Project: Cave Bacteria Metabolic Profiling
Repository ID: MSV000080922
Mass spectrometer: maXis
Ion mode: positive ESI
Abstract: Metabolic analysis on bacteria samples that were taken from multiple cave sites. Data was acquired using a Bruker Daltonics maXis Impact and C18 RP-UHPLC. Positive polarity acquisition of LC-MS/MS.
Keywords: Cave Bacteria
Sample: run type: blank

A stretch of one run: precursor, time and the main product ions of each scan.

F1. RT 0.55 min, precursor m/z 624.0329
{"mz_array": [393.969, 413.977, 455.986, 475.994, 477.989, 540.005, 558.014, 622.029], "intensity_array": [3, 3, 3, 3, 5, 13, 3, 100]}

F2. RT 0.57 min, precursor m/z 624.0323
{"mz_array": [393.969, 413.976, 455.986, 475.993, 477.988, 540.006, 558.016, 622.029, 624.033], "intensity_array": [4, 3, 3, 3, 5, 13, 4, 100, 2]}

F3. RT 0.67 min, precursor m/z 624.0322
{"mz_array": [415.972, 455.986, 475.991, 477.987, 540.005, 558.016, 622.029, 624.033], "intensity_array": [2, 3, 2, 5, 11, 4, 100, 2]}

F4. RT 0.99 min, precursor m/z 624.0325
{"mz_array": [331.954, 393.969, 413.976, 455.986, 475.993, 477.988, 540.006, 558.016, 622.029], "intensity_array": [2, 3, 2, 3, 4, 5, 12, 4, 100]}

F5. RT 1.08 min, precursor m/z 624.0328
{"mz_array": [331.954, 393.970, 455.987, 475.993, 477.988, 540.005, 558.015, 622.029, 624.031], "intensity_array": [2, 3, 3, 3, 5, 11, 4, 100, 2]}

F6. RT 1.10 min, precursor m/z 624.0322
{"mz_array": [393.970, 413.976, 415.971, 455.986, 475.993, 477.987, 540.005, 558.015, 622.029, 624.032], "intensity_array": [3, 2, 2, 3, 3, 5, 12, 5, 100, 2]}

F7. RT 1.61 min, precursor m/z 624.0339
{"mz_array": [393.969, 413.975, 455.986, 475.992, 477.989, 540.005, 558.014, 622.029, 624.032], "intensity_array": [3, 2, 3, 3, 5, 12, 4, 100, 2]}

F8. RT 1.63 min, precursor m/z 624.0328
{"mz_array": [393.970, 413.975, 455.987, 475.992, 477.989, 540.005, 558.015, 622.030, 624.034], "intensity_array": [3, 2, 2, 3, 5, 12, 5, 100, 3]}

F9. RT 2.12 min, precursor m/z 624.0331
{"mz_array": [331.953, 393.969, 413.976, 415.971, 455.987, 475.992, 477.987, 540.005, 541.010, 558.014, 622.029, 624.036], "intensity_array": [2, 4, 4, 2, 3, 3, 6, 12, 2, 5, 100, 3]}

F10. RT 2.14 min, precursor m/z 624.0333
{"mz_array": [393.969, 413.977, 415.970, 455.987, 475.993, 477.987, 540.006, 558.017, 622.029, 624.035], "intensity_array": [3, 2, 3, 2, 3, 5, 12, 4, 100, 2]}

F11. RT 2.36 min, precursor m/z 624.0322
{"mz_array": [393.969, 413.975, 415.973, 455.985, 475.992, 477.988, 540.006, 558.015, 622.029, 624.032], "intensity_array": [3, 3, 2, 3, 3, 6, 11, 5, 100, 3]}

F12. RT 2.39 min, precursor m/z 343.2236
{"mz_array": [106.087, 137.130, 149.023, 155.082, 161.062, 166.077, 181.099, 185.139, 188.953, 204.155, 215.171, 241.152, 255.171, 277.223, 287.207, 297.196, 301.150, 307.168, 315.219, 341.206, 341.264, 343.222], "intensity_array": [10, 10, 12, 13, 9, 9, 11, 10, 10, 9, 10, 9, 10, 10, 9, 9, 14, 9, 11, 12, 16, 100]}

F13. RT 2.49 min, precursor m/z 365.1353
{"mz_array": [125.060, 132.096, 149.026, 150.022, 159.120, 161.132, 163.081, 168.064, 193.063, 193.123, 215.023, 215.183, 220.210, 223.149, 241.812, 249.079, 257.233, 287.167, 325.218, 327.231, 349.325, 365.133], "intensity_array": [9, 9, 9, 10, 9, 9, 8, 9, 9, 8, 9, 8, 9, 8, 9, 12, 11, 9, 14, 18, 18, 100]}

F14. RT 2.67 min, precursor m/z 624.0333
{"mz_array": [327.229, 331.954, 393.970, 413.978, 415.974, 455.988, 475.994, 477.989, 540.004, 558.016, 622.029, 624.033], "intensity_array": [7, 2, 3, 2, 2, 2, 3, 5, 12, 5, 100, 3]}

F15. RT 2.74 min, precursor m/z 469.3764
{"mz_array": [119.084, 167.075, 177.090, 184.902, 187.009, 241.876, 263.797, 265.912, 286.089, 287.174, 299.053, 299.262, 329.089, 329.168, 357.177, 383.152, 397.240, 429.168, 431.191, 451.274, 466.529, 469.381], "intensity_array": [10, 10, 11, 19, 11, 11, 11, 12, 11, 22, 11, 10, 11, 11, 11, 13, 11, 20, 12, 11, 13, 100]}

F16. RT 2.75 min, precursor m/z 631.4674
{"mz_array": [177.119, 185.120, 197.038, 258.033, 283.260, 295.229, 299.200, 309.146, 313.101, 321.242, 325.219, 327.228, 327.281, 328.236, 329.239, 344.230, 345.240, 350.235, 351.254, 352.258, 389.187, 629.237], "intensity_array": [12, 9, 9, 10, 9, 9, 10, 11, 10, 18, 16, 100, 9, 44, 23, 13, 14, 9, 23, 18, 10, 10]}

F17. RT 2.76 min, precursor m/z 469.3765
{"mz_array": [104.970, 140.064, 143.073, 146.913, 148.044, 160.072, 160.988, 161.097, 162.985, 168.040, 174.139, 186.010, 187.053, 221.223, 230.057, 247.207, 287.173, 292.231, 300.185, 301.084, 467.307, 469.377], "intensity_array": [9, 8, 9, 8, 8, 7, 8, 7, 7, 8, 10, 10, 8, 7, 8, 7, 13, 10, 7, 8, 9, 100]}

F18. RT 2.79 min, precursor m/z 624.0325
{"mz_array": [331.953, 393.971, 413.975, 455.986, 475.992, 477.987, 540.005, 558.015, 622.029, 624.032], "intensity_array": [2, 3, 2, 3, 3, 5, 12, 4, 100, 2]}

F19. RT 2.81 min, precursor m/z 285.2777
{"mz_array": [93.070, 97.066, 119.086, 121.102, 131.084, 149.132, 157.101, 161.130, 163.110, 171.116, 173.098, 173.133, 175.111, 175.143, 177.166, 183.115, 199.111, 201.126, 202.134, 242.166, 247.245, 283.202], "intensity_array": [43, 46, 73, 50, 56, 43, 44, 55, 44, 69, 45, 50, 41, 46, 45, 71, 57, 100, 45, 50, 41, 76]}

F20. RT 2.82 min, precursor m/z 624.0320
{"mz_array": [331.953, 393.970, 455.986, 475.992, 477.987, 540.005, 558.015, 622.029, 624.033], "intensity_array": [2, 3, 3, 3, 5, 11, 4, 100, 2]}

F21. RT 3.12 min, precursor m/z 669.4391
{"mz_array": [177.118, 233.073, 253.213, 302.148, 321.204, 323.266, 327.228, 332.252, 342.861, 373.236, 387.335, 393.296, 403.920, 405.218, 413.290, 430.251, 431.177, 487.238, 488.238, 622.033, 667.401, 669.439], "intensity_array": [7, 9, 9, 7, 7, 7, 7, 7, 8, 7, 9, 7, 7, 12, 8, 7, 33, 100, 27, 12, 11, 100]}

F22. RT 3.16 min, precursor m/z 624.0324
{"mz_array": [331.951, 393.971, 413.975, 455.985, 475.991, 477.988, 540.005, 558.017, 622.029, 624.034], "intensity_array": [2, 3, 2, 2, 3, 6, 13, 4, 100, 3]}

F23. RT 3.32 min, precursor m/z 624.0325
{"mz_array": [393.969, 415.970, 455.987, 475.991, 477.988, 540.006, 541.009, 558.016, 622.029, 624.032], "intensity_array": [4, 2, 3, 3, 6, 12, 2, 4, 100, 2]}

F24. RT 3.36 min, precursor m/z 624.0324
{"mz_array": [331.954, 393.970, 413.978, 415.973, 455.985, 475.995, 477.988, 540.005, 541.009, 558.016, 622.028, 624.031], "intensity_array": [2, 4, 3, 2, 3, 5, 6, 15, 2, 5, 100, 2]}

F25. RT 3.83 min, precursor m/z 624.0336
{"mz_array": [393.969, 413.979, 455.986, 475.994, 477.988, 540.005, 558.016, 622.029, 624.032], "intensity_array": [3, 2, 2, 3, 6, 11, 3, 100, 3]}

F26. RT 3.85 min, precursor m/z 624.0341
{"mz_array": [331.953, 393.970, 413.975, 455.985, 475.992, 477.988, 540.005, 558.014, 622.029, 624.031], "intensity_array": [2, 3, 2, 3, 3, 6, 13, 6, 100, 3]}

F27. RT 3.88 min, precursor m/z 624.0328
{"mz_array": [289.943, 331.954, 351.959, 393.971, 413.976, 415.973, 455.987, 475.991, 477.988, 540.006, 541.009, 558.015, 622.029, 624.032], "intensity_array": [2, 2, 2, 4, 3, 3, 3, 4, 7, 15, 2, 4, 100, 3]}

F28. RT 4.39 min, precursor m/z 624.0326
{"mz_array": [393.969, 455.985, 475.993, 477.989, 540.005, 558.017, 622.029, 624.033], "intensity_array": [3, 3, 4, 6, 12, 5, 100, 3]}

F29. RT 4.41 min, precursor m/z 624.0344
{"mz_array": [393.971, 413.975, 415.971, 455.985, 475.993, 477.989, 540.006, 541.009, 558.015, 622.029, 624.032], "intensity_array": [4, 3, 3, 3, 3, 7, 15, 2, 5, 100, 3]}

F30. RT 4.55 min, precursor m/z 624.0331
{"mz_array": [331.953, 393.970, 413.975, 415.971, 455.988, 475.992, 477.989, 540.005, 558.014, 622.029], "intensity_array": [2, 3, 3, 2, 2, 4, 5, 13, 6, 100]}
